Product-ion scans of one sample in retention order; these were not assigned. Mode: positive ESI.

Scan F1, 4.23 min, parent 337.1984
(101.064,14) (149.035,18) (185.061,15) (185.118,14) (196.106,14) (201.023,13) (213.155,13) (307.189,17) (335.178,17) (337.199,100)

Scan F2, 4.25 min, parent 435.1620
(125.095,45) (175.106,34) (189.117,36) (226.082,71) (227.129,35) (245.138,100) (393.233,36) (415.231,34) (433.257,56) (435.165,92)

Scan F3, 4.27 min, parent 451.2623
(125.097,25) (171.103,21) (189.114,36) (227.129,58) (245.138,94) (397.225,25) (415.233,100) (416.237,33) (449.250,62) (451.265,57)

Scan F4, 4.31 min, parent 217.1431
(97.100,25) (109.104,19) (135.084,19) (153.097,28) (161.140,25) (178.073,21) (181.083,26) (189.105,21) (199.132,20) (217.147,100)

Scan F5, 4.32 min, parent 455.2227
(117.068,7) (167.122,7) (183.083,7) (213.094,11) (227.133,8) (267.121,12) (296.193,8) (360.247,7) (452.277,7) (455.223,100)

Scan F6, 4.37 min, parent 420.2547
(213.113,81) (227.132,87) (245.143,77) (261.106,72) (330.115,72) (383.151,74) (385.227,85) (401.257,89) (402.255,100) (403.244,72)

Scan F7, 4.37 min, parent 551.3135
(184.076,37) (184.138,18) (299.159,18) (349.201,24) (369.128,19) (433.219,31) (435.238,17) (534.308,22) (549.309,51) (551.320,100)

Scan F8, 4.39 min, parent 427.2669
(143.102,28) (165.089,30) (205.047,29) (207.940,27) (223.132,27) (275.138,30) (283.192,31) (375.217,36) (425.216,100) (427.270,55)

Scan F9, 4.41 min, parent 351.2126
(108.089,11) (153.083,12) (181.094,13) (243.129,16) (335.222,15) (335.255,11) (337.165,11) (349.159,19) (349.193,25) (351.212,100)

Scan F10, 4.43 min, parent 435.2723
(101.060,19) (125.098,20) (227.132,18) (308.199,13) (327.162,15) (331.223,14) (415.237,15) (433.217,18) (433.254,33) (435.272,100)

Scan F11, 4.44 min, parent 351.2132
(117.062,19) (123.088,24) (171.119,19) (225.153,19) (228.100,20) (249.140,19) (304.240,27) (332.182,23) (349.202,22) (351.209,100)

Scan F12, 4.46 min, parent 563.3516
(123.079,35) (127.120,25) (223.113,20) (263.078,18) (335.189,35) (344.221,20) (353.161,21) (391.242,20) (561.334,44) (563.354,100)

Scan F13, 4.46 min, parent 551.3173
(248.166,30) (285.094,29) (290.208,37) (291.211,35) (335.183,44) (429.286,29) (434.219,30) (549.259,46) (549.305,100) (549.374,39)

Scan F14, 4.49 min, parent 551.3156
(97.067,31) (99.043,40) (184.070,34) (291.154,33) (351.214,31) (393.222,31) (517.310,28) (549.303,60) (549.380,100) (551.318,61)

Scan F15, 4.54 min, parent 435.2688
(189.113,6) (245.136,6) (336.210,4) (398.230,5) (399.230,7) (419.234,4) (419.280,6) (433.220,7) (433.256,12) (435.271,100)

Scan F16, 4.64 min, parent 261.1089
(83.088,14) (107.092,14) (123.120,20) (130.054,17) (201.153,17) (209.153,23) (238.125,18) (243.199,17) (248.996,16) (261.111,100)

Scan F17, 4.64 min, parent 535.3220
(184.073,24) (185.083,18) (227.127,17) (229.145,23) (245.135,16) (419.243,24) (477.271,20) (519.318,16) (533.307,39) (535.324,100)

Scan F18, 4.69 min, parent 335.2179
(140.076,13) (140.120,20) (163.105,20) (195.039,13) (223.096,13) (275.199,14) (289.222,14) (316.671,14) (333.219,14) (335.217,100)

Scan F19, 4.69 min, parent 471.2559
(133.101,34) (175.110,29) (189.111,29) (227.129,62) (261.109,35) (283.154,54) (293.180,29) (435.272,26) (453.249,100) (454.253,43)

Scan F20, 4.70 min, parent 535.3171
(151.075,19) (175.112,17) (184.072,53) (193.122,17) (419.236,15) (517.312,17) (518.324,30) (519.323,15) (533.313,28) (535.322,100)

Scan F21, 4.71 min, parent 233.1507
(95.081,13) (109.100,20) (145.086,21) (147.052,23) (155.108,37) (156.108,19) (216.105,10) (217.101,12) (219.048,16) (233.153,100)

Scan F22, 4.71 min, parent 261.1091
(113.063,21) (125.100,23) (143.109,21) (175.083,19) (201.034,22) (209.156,20) (213.120,35) (214.226,21) (225.174,23) (261.110,100)

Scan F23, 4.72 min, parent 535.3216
(165.085,29) (184.072,69) (375.232,26) (391.205,28) (419.246,61) (477.278,28) (518.329,48) (519.325,40) (533.300,85) (535.321,100)

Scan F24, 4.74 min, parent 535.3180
(104.107,21) (184.073,47) (288.140,13) (291.165,14) (419.259,15) (499.304,18) (518.325,22) (533.266,47) (533.305,53) (535.323,100)

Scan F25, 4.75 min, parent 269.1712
(97.068,12) (109.065,13) (165.072,13) (183.099,12) (191.143,13) (205.160,13) (209.139,16) (217.198,19) (223.132,60) (269.170,100)

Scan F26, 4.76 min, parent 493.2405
(135.084,14) (167.143,18) (207.144,14) (208.146,16) (336.170,15) (359.216,14) (369.250,14) (476.304,23) (491.290,41) (493.240,100)

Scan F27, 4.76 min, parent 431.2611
(97.096,53) (100.024,60) (125.096,76) (227.129,100) (245.139,71) (351.173,65) (377.271,69) (382.181,55) (395.281,58) (413.240,63)

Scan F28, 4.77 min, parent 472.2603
(93.069,28) (133.099,28) (199.101,28) (227.127,89) (231.178,33) (245.137,94) (261.112,34) (283.153,32) (315.192,28) (453.248,100)

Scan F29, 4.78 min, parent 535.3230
(99.080,16) (183.106,29) (184.074,41) (293.155,20) (419.233,20) (518.288,17) (518.321,22) (533.262,29) (533.305,32) (535.329,100)

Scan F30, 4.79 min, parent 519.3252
(97.064,10) (99.045,11) (161.095,15) (281.224,11) (317.164,11) (502.324,15) (517.271,19) (517.284,17) (517.303,36) (519.330,100)

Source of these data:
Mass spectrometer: maXis
Method: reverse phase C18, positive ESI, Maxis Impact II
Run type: blank
Title: Lululemon clothes study
Keywords: clothes, beauty
